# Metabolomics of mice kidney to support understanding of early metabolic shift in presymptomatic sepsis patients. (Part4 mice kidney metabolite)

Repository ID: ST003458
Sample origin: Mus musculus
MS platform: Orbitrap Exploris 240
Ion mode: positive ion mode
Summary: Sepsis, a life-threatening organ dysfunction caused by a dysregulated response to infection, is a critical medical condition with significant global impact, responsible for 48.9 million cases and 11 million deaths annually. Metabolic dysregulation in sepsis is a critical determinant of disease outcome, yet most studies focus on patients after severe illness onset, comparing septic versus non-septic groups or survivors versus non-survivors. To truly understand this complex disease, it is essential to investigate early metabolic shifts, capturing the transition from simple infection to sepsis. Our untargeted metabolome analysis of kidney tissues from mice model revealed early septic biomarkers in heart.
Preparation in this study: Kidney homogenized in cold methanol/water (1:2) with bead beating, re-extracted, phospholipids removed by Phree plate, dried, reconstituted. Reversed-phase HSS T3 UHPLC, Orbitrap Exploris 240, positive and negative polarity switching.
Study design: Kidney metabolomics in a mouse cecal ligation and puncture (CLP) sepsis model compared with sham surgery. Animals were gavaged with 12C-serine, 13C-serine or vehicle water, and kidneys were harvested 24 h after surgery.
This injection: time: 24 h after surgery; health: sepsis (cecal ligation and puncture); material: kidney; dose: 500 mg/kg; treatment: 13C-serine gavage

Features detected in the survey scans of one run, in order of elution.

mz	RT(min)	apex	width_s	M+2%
390.740	7.02	1.6e6	3	-
801.385	7.02	1.4e6	3	-
772.383	7.02	1.3e6	3	-
727.754	7.02	1.2e6	3	-
627.751	7.02	1.1e6	3	-
113.060	7.02	7.1e5	4	-
522.625	7.02	6.5e5	2	-
340.163	7.02	5.7e5	3	-
789.180	7.02	5.5e5	3	-
646.360	7.02	5.5e5	3	-
546.316	7.02	5.1e5	4	-
375.203	7.02	4.6e5	3	-
534.927	7.02	3.8e5	3	-
627.350	7.03	3.0e6	4	-
659.752	7.03	2.9e6	3	-
783.435	7.03	2.7e6	3	-
659.151	7.03	2.1e6	3	-
627.551	7.03	1.9e6	4	-
626.949	7.03	1.9e6	4	-
829.683	7.03	1.4e6	3	-
316.223	7.03	1.3e6	3	-
829.431	7.03	1.2e6	3	-
659.953	7.03	1.2e6	3	-
549.794	7.03	1.1e6	3	-
346.234	7.03	1.0e6	7	-
800.741	7.03	9.1e5	3	-
837.666	7.03	8.6e5	3	-
549.627	7.03	7.8e5	3	-
829.181	7.03	6.8e5	3	-
837.412	7.03	6.7e5	5	-
914.157	7.03	6.5e5	3	-
522.792	7.03	6.5e5	3	-
540.341	7.03	6.4e5	4	-
747.422	7.03	6.4e5	3	-
317.125	7.03	5.4e5	5	-
368.216	7.03	5.0e5	4	-
491.579	7.03	5.0e5	3	-
627.398	7.03	4.1e5	3	-
630.153	7.04	2.5e6	3	-
364.223	7.04	2.5e6	3	-
786.939	7.04	2.2e6	3	-
778.765	7.04	1.9e6	3	-
629.752	7.04	1.7e6	3	-
630.354	7.04	1.7e6	4	-
299.140	7.04	1.5e6	3	-
376.225	7.04	1.3e6	6	-
779.100	7.04	1.2e6	3	-
588.834	7.04	1.1e6	3	-
630.554	7.04	1.0e6	3	-
525.128	7.04	8.9e5	3	-
441.308	7.04	8.5e5	4	-
386.205	7.04	8.4e5	3	-
662.824	7.04	6.6e5	3	-
187.090	7.04	6.5e5	3	-
745.379	7.04	6.3e5	3	-
447.263	7.04	4.8e5	5	-
967.518	7.06	1.3e6	3	-
777.412	7.06	1.2e6	5	-
777.663	7.06	1.2e6	3	-
967.267	7.06	1.1e6	3	-
203.121	7.06	9.2e5	3	-
774.215	7.06	8.5e5	3	-
777.161	7.06	7.3e5	3	-
774.416	7.06	7.2e5	3	-
512.345	7.06	7.0e5	4	-
741.415	7.06	6.8e5	3	-
774.015	7.06	6.2e5	3	-
777.913	7.06	5.6e5	5	-
111.117	7.06	5.1e5	3	-
524.961	7.06	4.6e5	3	-
622.131	7.06	4.6e5	5	-
967.016	7.06	4.6e5	3	-
676.630	7.07	8.5e5	4	-
801.929	7.07	7.8e5	3	-
467.302	7.07	7.5e5	3	-
378.239	7.07	6.0e5	5	-
903.431	7.08	1.3e6	3	-
676.881	7.08	1.3e6	4	-
602.623	7.08	1.2e6	3	-
802.178	7.08	1.1e6	3	-
325.222	7.08	7.5e5	5	-
641.944	7.08	5.9e5	3	-
413.276	7.08	5.7e5	3	-
762.611	7.08	4.8e5	3	-
762.812	7.08	4.7e5	3	-
486.272	7.08	4.5e5	4	-
705.224	7.09	1.3e6	3	-
881.979	7.09	1.1e6	3	-
443.323	7.09	1.1e6	3	-
953.262	7.09	7.9e5	3	-
770.700	7.09	6.2e5	4	-
766.058	7.09	6.0e5	4	-
789.854	7.09	4.6e5	3	-
919.267	7.09	4.0e5	3	-
530.302	7.09	4.0e5	5	-
769.244	7.10	3.1e6	3	-
769.335	7.10	2.9e6	3	-
540.304	7.10	2.8e6	3	-
846.067	7.10	2.8e6	3	-
769.152	7.10	2.6e6	3	-
